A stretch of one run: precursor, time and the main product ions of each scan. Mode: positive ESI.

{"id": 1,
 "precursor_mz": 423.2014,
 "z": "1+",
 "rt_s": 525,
 "mz": [391.1772,373.1632,345.1707,331.1544,327.1601,313.1440,299.1284,295.1331,285.1490,271.1333,267.1382,257.1536,253.1235,239.1077,229.1219,225.1277,215.1070,107.0858],
 "rel_int": [52,66,70,56,51,100,64,74,87,72,76,48,60,57,59,69,51,50]}

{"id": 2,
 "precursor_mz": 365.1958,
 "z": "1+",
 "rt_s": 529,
 "mz": [365.1965,347.1857,333.1700,315.1592,287.1642,287.1277,273.1485,273.1121,255.1385,245.1168,227.1431,227.1071,213.1274,213.0919,199.1120,185.0963,171.1169,157.1012],
 "rel_int": [68,61,100,71,96,58,56,75,70,84,62,63,60,58,60,69,68,66]}

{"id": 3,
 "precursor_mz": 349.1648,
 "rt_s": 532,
 "mz": [349.1635,331.1909,317.1392,289.1435,271.1698,271.1334,257.1539,257.1178,243.1381,229.1222,215.1070,211.1123,173.0962,157.1012,119.0859,107.0859,95.0861,81.0705],
 "rel_int": [91,82,56,62,53,68,96,72,63,100,52,51,54,57,56,51,55,65]}

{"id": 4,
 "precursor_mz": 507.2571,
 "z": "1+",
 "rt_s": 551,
 "mz": [507.2641,187.1122,173.0966,159.1170,147.0810,145.1016,135.0808,133.1010,123.0809,119.0859,109.1016,109.0653,107.0859,105.0704,95.0860,95.0497,93.0703,81.0707],
 "rel_int": [100,7,7,8,8,8,8,12,7,11,10,13,14,7,8,8,10,11]}

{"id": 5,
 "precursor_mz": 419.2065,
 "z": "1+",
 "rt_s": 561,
 "mz": [419.2114,387.1829,341.1749,327.1594,281.1546,267.1383,253.1233,225.1279,211.1118,199.1115,171.1167,163.0752,157.1010,133.1017,119.0858,107.0859,95.0861,81.0705],
 "rel_int": [100,39,53,47,38,40,37,34,36,35,33,34,37,37,42,37,35,41]}

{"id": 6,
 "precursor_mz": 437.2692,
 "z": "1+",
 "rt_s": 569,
 "mz": [437.2707,229.1223,225.1283,197.1326,197.0962,171.1169,169.1009,165.0910,157.1011,151.0755,145.1013,143.0856,133.1013,121.1013,119.0856,107.0859,105.0703,93.0704],
 "rel_int": [100,22,23,26,23,20,23,24,28,24,30,26,24,19,29,26,29,22]}

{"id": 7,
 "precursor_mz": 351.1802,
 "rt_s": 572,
 "mz": [319.1538,301.1433,291.1591,273.1484,259.1330,241.1227,231.1378,217.1224,213.1277,185.1329,171.1170,157.1010,149.0961,145.1012,119.0858,107.0859,95.0860,81.0705],
 "rel_int": [78,82,65,82,100,78,93,68,87,84,84,66,96,72,65,66,69,92]}

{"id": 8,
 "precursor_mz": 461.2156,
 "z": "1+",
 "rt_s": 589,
 "mz": [461.2123,247.0940,161.0961,159.1165,157.1013,145.1013,135.0806,133.1014,123.0807,121.1014,119.0857,109.1019,109.0650,107.0859,105.0704,95.0859,93.0704,81.0705],
 "rel_int": [100,20,14,14,14,19,15,24,15,19,28,15,17,27,16,19,17,21]}

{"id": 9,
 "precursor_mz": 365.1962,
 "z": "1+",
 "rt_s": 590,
 "mz": [365.1948,333.1699,301.1439,287.1646,273.1486,255.1384,245.1537,227.1431,213.1276,185.1325,173.1325,171.1166,157.1010,121.0651,119.0859,107.0858,95.0860,81.0705],
 "rel_int": [93,100,62,88,97,100,80,85,92,74,63,65,62,72,76,77,67,64]}

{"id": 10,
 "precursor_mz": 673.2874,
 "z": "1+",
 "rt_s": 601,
 "mz": [673.2831,655.2781,641.2578,586.2819,569.2739,339.0965,314.2773,313.2750,184.0739,173.0962,121.1012,109.1016,107.0859,105.0702,95.0861,95.0493,93.0703,81.0705],
 "rel_int": [100,17,17,26,20,12,20,15,21,15,12,13,17,15,18,19,18,15]}

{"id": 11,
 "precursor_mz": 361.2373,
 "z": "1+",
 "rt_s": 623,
 "mz": [361.2426,329.1755,301.1810,269.1547,173.0962,171.1166,163.0753,159.0807,157.1014,145.1013,133.1012,119.0856,109.1015,107.0859,105.0702,95.0859,93.0704,81.0705],
 "rel_int": [56,82,56,56,44,41,55,41,52,39,100,38,53,40,39,47,39,44]}

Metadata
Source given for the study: environmental samples
Acquired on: Q Exactive
Study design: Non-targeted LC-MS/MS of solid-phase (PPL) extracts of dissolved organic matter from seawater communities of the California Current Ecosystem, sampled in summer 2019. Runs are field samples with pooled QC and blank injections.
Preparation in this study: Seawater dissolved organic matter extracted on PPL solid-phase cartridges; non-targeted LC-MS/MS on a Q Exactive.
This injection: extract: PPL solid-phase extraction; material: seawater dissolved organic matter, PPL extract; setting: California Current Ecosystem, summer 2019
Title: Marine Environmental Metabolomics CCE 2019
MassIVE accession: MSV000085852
